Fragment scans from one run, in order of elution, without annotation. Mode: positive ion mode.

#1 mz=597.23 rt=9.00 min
Strong (30-100%): m/z 580.181
Medium (10-30%): m/z 354.028 / 562.159 / 579.180 / 563.120 / 335.941
Weak (0-10%): m/z 336.912 / 470.326 / 244.022 / 209.991

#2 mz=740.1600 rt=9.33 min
Strong (30-100%): m/z 722.947
Medium (10-30%): m/z 634.844 / 671.964
Weak (0-10%): m/z 616.497 / 678.116 / 660.924 / 678.854

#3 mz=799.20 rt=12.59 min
Strong (30-100%): m/z 698.955
Medium (10-30%): m/z 599.019 / 410.929

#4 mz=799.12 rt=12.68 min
Strong (30-100%): m/z 698.949
Medium (10-30%): m/z 598.982 / 410.806
Weak (0-10%): m/z 690.992

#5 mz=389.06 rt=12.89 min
Strong (30-100%): m/z 332.753 / 288.999
Medium (10-30%): m/z 370.354
Weak (0-10%): m/z 334.137 / 272.869

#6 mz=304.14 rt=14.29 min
Strong (30-100%): m/z 212.109
Medium (10-30%): m/z 91.022

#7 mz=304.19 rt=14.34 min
Strong (30-100%): m/z 212.105 / 91.165
Weak (0-10%): m/z 135.792

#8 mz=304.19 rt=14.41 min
Strong (30-100%): m/z 211.990
Medium (10-30%): m/z 277.112 / 90.989

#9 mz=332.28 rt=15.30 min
Strong (30-100%): m/z 240.178

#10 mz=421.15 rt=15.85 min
Strong (30-100%): m/z 320.928
Medium (10-30%): m/z 360.919
Weak (0-10%): m/z 359.819 / 260.869

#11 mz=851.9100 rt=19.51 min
Strong (30-100%): m/z 354.719 / 815.840 / 321.710
Medium (10-30%): m/z 381.824 / 280.914 / 367.424 / 504.958 / 355.961 / 372.313 / 577.460 / 323.307 / 503.432 / 445.464 / 814.913 / 370.425 / 430.660 / 324.144 / 735.742

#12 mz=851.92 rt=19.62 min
Strong (30-100%): m/z 815.189 / 359.268 / 850.181 / 354.821 / 503.734 / 355.716
Medium (10-30%): m/z 370.769 / 292.948 / 577.489 / 322.273 / 815.908 / 787.356 / 307.968
Weak (0-10%): m/z 429.688 / 814.084 / 369.428

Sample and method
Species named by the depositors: Microcystis aeruginosa (Cyanobacteria)
Instrument: LCQ Classic
Data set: Microcystis aeruginosa
